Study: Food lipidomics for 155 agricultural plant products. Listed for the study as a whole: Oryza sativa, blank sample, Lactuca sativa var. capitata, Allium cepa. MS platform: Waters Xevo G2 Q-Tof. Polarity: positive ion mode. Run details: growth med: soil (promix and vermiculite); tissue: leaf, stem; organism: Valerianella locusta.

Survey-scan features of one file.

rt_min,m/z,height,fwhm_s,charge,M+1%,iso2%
10.68,129.1009,5.2e2,2,-,-,-
10.68,171.1493,3.1e2,2,-,-,-
10.69,871.5716,1.5e3,6,-,-,-
10.69,536.4227,4.5e2,2,-,-,-
10.69,609.4605,4.1e2,3,-,-,-
10.69,915.8677,3.0e2,2,-,-,-
10.70,979.8656,7.5e2,2,-,-,-
10.70,1130.0792,6.6e2,2,-,-,-
10.70,781.5540,4.6e2,2,-,-,-
10.70,449.3214,4.1e2,2,-,-,-
10.70,414.3046,3.8e2,2,-,-,-
10.70,1219.9649,5.9e2,4,-,-,-
10.70,279.1564,4.2e2,2,-,-,-
10.71,715.5197,3.4e2,3,-,-,-
10.71,338.3438,5.7e2,4,-,-,-
10.71,688.4898,4.6e2,4,-,-,-
10.71,1044.9601,4.0e2,3,-,-,-
10.71,125.1070,3.6e2,2,-,-,-
10.71,129.1039,4.6e2,3,-,-,-
10.72,536.4362,6.8e2,7,-,-,-
10.72,894.5462,6.4e2,4,-,-,-
10.72,758.5527,3.9e2,2,-,-,-
10.72,1130.0986,3.0e2,2,-,-,-
10.72,392.2896,4.7e2,6,1,24,-
10.72,978.8437,4.2e2,2,-,-,-
10.73,784.5809,5.8e2,1,-,-,-
10.73,690.5168,5.6e2,4,-,-,-
10.74,190.9578,7.6e2,11,-,-,-
10.74,978.8627,4.2e2,5,-,-,-
10.74,167.0342,3.6e2,5,-,-,-
10.74,1216.9265,8.7e2,2,-,-,-
10.74,209.0747,4.7e2,1,-,-,-
10.74,537.4386,4.4e2,2,-,-,-
10.74,908.5310,4.2e2,2,-,-,-
10.74,783.5809,3.1e2,4,-,-,-
10.74,712.4960,3.7e2,5,-,-,-
10.75,780.5521,3.6e2,3,-,-,-
10.75,712.4857,3.5e2,3,-,-,-
10.75,129.1055,3.2e2,1,-,-,-
10.75,149.0244,5.5e2,2,1,17,-
10.75,1130.0642,4.8e2,2,-,-,-
10.76,845.8258,4.9e2,2,-,-,-
10.76,199.1688,3.5e2,1,-,-,-
10.76,894.5105,3.0e2,2,-,-,-
10.76,893.5357,7.0e2,3,-,-,-
10.77,757.5528,3.8e2,2,-,-,-
10.77,715.4980,3.2e2,3,-,-,-
10.77,1044.9783,3.0e2,2,-,-,-
10.77,241.2023,3.9e2,4,-,-,-
10.77,1215.9680,3.7e2,2,-,-,-
10.77,782.5723,4.5e2,1,-,-,-
10.77,716.5270,4.1e2,2,-,-,-
10.78,871.6119,4.7e2,2,-,-,-
10.78,207.1607,3.9e2,2,-,-,-
10.78,121.1225,3.7e2,1,-,-,-
10.78,129.1012,4.8e2,2,-,-,-
10.78,1215.9106,2.9e2,2,-,-,-
10.79,1129.0405,7.0e2,1,-,-,-
10.79,873.5883,4.6e2,2,-,-,-
10.79,756.5627,4.3e2,2,-,-,-
10.79,871.5788,1.1e3,2,-,-,-
10.79,714.5079,8.7e2,2,-,-,-
10.80,758.5729,9.0e2,4,-,-,-
10.80,690.5025,1.1e3,5,1,25,-
10.80,893.5476,6.4e2,2,-,-,-
10.80,589.6028,4.2e2,4,-,-,-
10.80,907.5376,4.0e2,2,-,-,-
10.81,391.2838,1.6e3,20,-,-,-
10.81,149.0232,1.1e3,4,-,-,-
10.81,903.8969,6.5e2,4,-,-,-
10.81,279.1607,4.1e2,3,-,-,-
10.81,1234.0772,2.6e2,1,-,-,-
10.81,188.9575,7.8e2,7,-,-,-
10.81,893.5276,6.8e2,2,-,-,-
10.81,988.9504,2.8e2,2,-,-,-
10.82,904.8727,4.4e2,5,-,-,-
10.82,536.4393,8.7e2,3,-,-,-
10.82,715.5151,3.5e2,4,-,-,-
10.82,782.5873,2.8e2,6,-,-,-
10.82,158.1494,2.8e2,2,-,-,-
10.83,904.8961,7.5e2,2,1,42,-
10.83,759.5734,2.7e2,3,-,-,-
10.83,903.8789,9.6e2,4,-,-,-
10.83,894.5467,6.6e2,3,-,-,-
10.83,338.3405,3.7e2,3,-,-,-
10.83,873.5755,3.4e2,2,-,-,-
10.84,714.5024,1.0e3,2,-,-,-
10.84,537.4527,4.6e2,2,-,-,-
10.84,716.5259,3.0e2,3,-,-,-
10.84,125.1089,2.9e2,2,-,-,-
10.84,118.0887,4.1e2,3,-,-,-
10.84,392.2863,3.8e2,3,-,-,-
10.85,978.9174,3.0e2,1,-,-,-
10.85,904.9189,2.7e2,2,-,-,-
10.85,688.5020,5.1e2,2,-,-,-
10.85,697.4800,2.9e2,2,-,-,-
10.86,872.5748,1.2e3,12,-,-,-
10.86,690.5136,8.9e2,3,-,-,-
10.86,111.0922,2.7e2,3,-,-,-
10.86,691.4949,2.9e2,3,-,-,-
10.87,241.2040,3.8e2,3,-,-,-
10.87,926.8805,3.8e2,2,-,-,-
10.87,688.4912,4.6e2,3,-,-,-
10.87,759.5774,3.6e2,2,-,-,-
10.88,167.0317,4.4e2,3,-,-,-
10.88,904.9059,3.7e2,2,-,-,-
10.88,780.5516,3.0e2,4,-,-,-
10.89,907.5063,3.6e2,4,-,-,-
10.89,691.5044,5.1e2,2,-,-,-
10.89,756.5471,4.6e2,2,-,-,-
10.89,338.3384,4.5e2,4,-,-,-
10.89,131.0324,3.0e2,2,-,-,-
10.90,188.9589,6.4e2,3,-,-,-
10.90,907.5279,4.9e2,4,-,-,-
10.90,199.1695,3.1e2,3,-,-,-
10.90,893.5429,9.2e2,5,-,-,-
10.90,716.5113,4.7e2,2,-,-,-
10.90,926.9005,4.2e2,3,-,-,-
10.90,758.5623,3.5e2,3,-,-,-
10.90,894.5728,2.7e2,3,-,-,-
10.90,954.8902,2.6e2,2,-,-,-
10.91,872.5559,1.0e3,3,-,-,-
10.91,129.1042,3.8e2,5,-,-,-
10.91,187.1271,2.8e2,2,-,-,-
10.91,690.5100,6.3e2,2,-,-,-
10.91,864.8523,4.1e2,2,-,-,-
10.91,782.5697,3.1e2,3,-,-,-
10.91,955.9004,3.1e2,3,-,-,-
10.92,714.5101,7.3e2,5,1,41,-
10.92,756.5584,4.8e2,2,-,-,-
10.92,914.8770,3.5e2,5,-,-,-
10.93,209.0829,7.3e2,1,-,-,-
10.93,171.1342,6.2e2,2,-,-,-
10.93,199.1708,3.2e2,3,-,-,-
10.93,697.4893,2.8e2,3,-,-,-
10.93,391.2856,1.5e3,7,1,34,-
10.93,759.5610,3.3e2,3,-,-,-
10.94,536.4302,4.9e2,2,1,41,-
10.94,758.5372,3.3e2,2,-,-,-
10.94,158.1548,2.8e2,1,-,-,-
10.94,863.8591,3.0e2,2,-,-,-
10.94,338.3504,2.8e2,3,-,-,-
10.95,872.5892,1.1e3,3,-,-,-
10.95,757.5542,3.0e2,2,-,-,-
10.95,716.5230,2.8e2,2,-,-,-
10.95,169.1321,3.2e2,5,-,-,-
10.95,139.1211,2.7e2,4,-,-,-
10.96,147.9316,1.2e3,16,-,-,-
10.96,338.3372,7.7e2,4,-,-,-
10.96,241.1971,4.3e2,1,-,-,-
10.96,690.5055,9.8e2,6,-,-,-
10.97,536.4448,4.7e2,2,-,-,-
10.97,895.5516,4.4e2,3,-,-,-
10.97,573.4774,2.7e2,1,-,-,-
10.97,149.9341,5.2e2,4,-,-,-
10.97,894.5493,4.8e2,6,-,-,-
10.98,131.1027,4.4e2,2,-,-,-
10.98,712.4872,2.9e2,2,-,-,-
10.98,279.1586,6.7e2,5,-,-,-
10.98,873.5719,4.9e2,4,-,-,-
10.98,167.0307,3.5e2,2,-,-,-
10.98,691.5087,3.0e2,4,-,-,-
10.98,892.5298,2.9e2,3,-,-,-
10.99,758.5599,6.6e2,3,1,38,-
10.99,190.9581,8.1e2,18,-,-,-
10.99,914.8754,3.7e2,2,-,-,-
11.00,782.5724,4.2e2,2,-,-,-
11.00,575.5035,3.1e2,5,-,-,-
11.01,691.4988,2.9e2,2,-,-,-
11.01,279.1655,2.9e2,2,-,-,-
11.02,207.1581,5.0e2,2,-,-,-
11.02,756.5489,5.8e2,2,1,33,-
11.02,890.8994,3.5e2,2,-,-,-
11.02,537.4383,3.0e2,5,-,-,-
11.02,890.8851,3.0e2,3,-,-,-
11.02,114.0910,2.7e2,2,-,-,-
11.03,952.5746,2.9e2,1,-,-,-
11.04,129.1044,4.9e2,3,-,-,-
11.04,758.5525,4.7e2,2,-,-,-
11.04,895.5252,3.2e2,2,-,-,-
11.05,149.0239,1.4e3,3,-,-,-
11.05,688.4886,3.5e2,4,-,-,-
11.05,1044.9521,3.6e2,3,-,-,-
11.05,207.1529,2.9e2,4,-,-,-
11.06,188.9569,8.6e2,10,-,-,-
11.06,758.5615,7.3e2,7,-,-,-
11.06,781.5500,5.7e2,2,-,-,-
11.06,759.5708,1.0e3,2,-,-,-
11.06,907.5119,3.6e2,8,1,75,-
11.06,778.5424,3.0e2,4,-,-,-
11.07,111.0913,5.7e2,2,-,-,-
11.07,167.0341,5.1e2,7,-,-,-
11.08,147.9338,8.7e2,3,-,-,-
11.08,780.5520,4.8e2,5,-,-,-
11.08,691.5240,2.9e2,3,-,-,-
11.08,845.8166,2.8e2,1,-,-,-
11.09,893.5314,8.4e2,2,-,-,-
11.09,892.5341,3.6e2,5,-,-,-
11.09,876.8697,1.3e3,5,-,-,-
11.09,688.4984,6.1e2,4,-,-,-
